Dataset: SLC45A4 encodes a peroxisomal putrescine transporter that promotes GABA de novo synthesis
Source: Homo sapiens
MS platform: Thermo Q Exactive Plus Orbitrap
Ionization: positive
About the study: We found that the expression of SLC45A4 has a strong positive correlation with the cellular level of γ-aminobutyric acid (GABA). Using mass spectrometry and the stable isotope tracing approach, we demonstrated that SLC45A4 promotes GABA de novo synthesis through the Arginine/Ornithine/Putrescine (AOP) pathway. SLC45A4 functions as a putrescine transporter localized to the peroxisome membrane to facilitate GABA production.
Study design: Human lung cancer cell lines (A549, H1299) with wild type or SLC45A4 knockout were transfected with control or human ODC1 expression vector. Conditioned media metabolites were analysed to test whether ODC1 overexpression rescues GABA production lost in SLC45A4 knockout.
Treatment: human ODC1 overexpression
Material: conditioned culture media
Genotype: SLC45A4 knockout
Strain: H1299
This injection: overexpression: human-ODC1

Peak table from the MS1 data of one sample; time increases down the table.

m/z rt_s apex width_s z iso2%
402.117 1150 1.6e5 153 - -
216.099 1150 5.3e4 151 - -
243.064 1154 9.4e4 127 - -
294.207 1155 1.4e5 150 - -
368.064 1155 6.0e4 154 - -
191.164 1156 4.6e4 196 - -
180.982 1157 5.8e4 170 - -
130.123 1157 4.6e4 176 - -
226.056 1157 8.0e4 153 - -
160.062 1157 2.2e5 148 - -
217.084 1158 5.9e4 154 - -
291.253 1158 4.6e4 177 - -
381.118 1158 4.5e4 127 - -
240.196 1159 4.5e4 160 - -
390.046 1162 5.2e4 195 - -
186.185 1162 6.3e4 178 - -
198.062 1164 5.5e4 106 - -
141.066 1164 4.6e4 200 - -
468.140 1165 4.5e4 101 - -
266.079 1165 5.4e4 163 - -
115.095 1166 7.1e4 290 - -
386.095 1168 7.0e4 125 - -
396.128 1168 4.9e4 140 - -
302.090 1169 6.1e4 150 - -
158.056 1171 5.2e4 121 - -
241.095 1172 8.8e4 155 - -
161.046 1173 6.7e4 148 - -
173.079 1180 1.6e5 135 - -
179.057 1181 4.9e4 156 - -
221.079 1183 1.1e5 187 - -
550.629 1184 1.2e5 51 - -
200.057 1184 5.4e4 156 - -
551.633 1185 5.5e4 47 - -
344.207 1185 5.1e4 174 - -
222.062 1185 4.7e4 186 - -
269.090 1189 4.7e4 138 - -
138.030 1190 1.2e5 163 - -
178.073 1196 5.0e4 182 - -
250.058 1198 7.7e4 144 - -
178.134 1199 2.1e5 42 - -
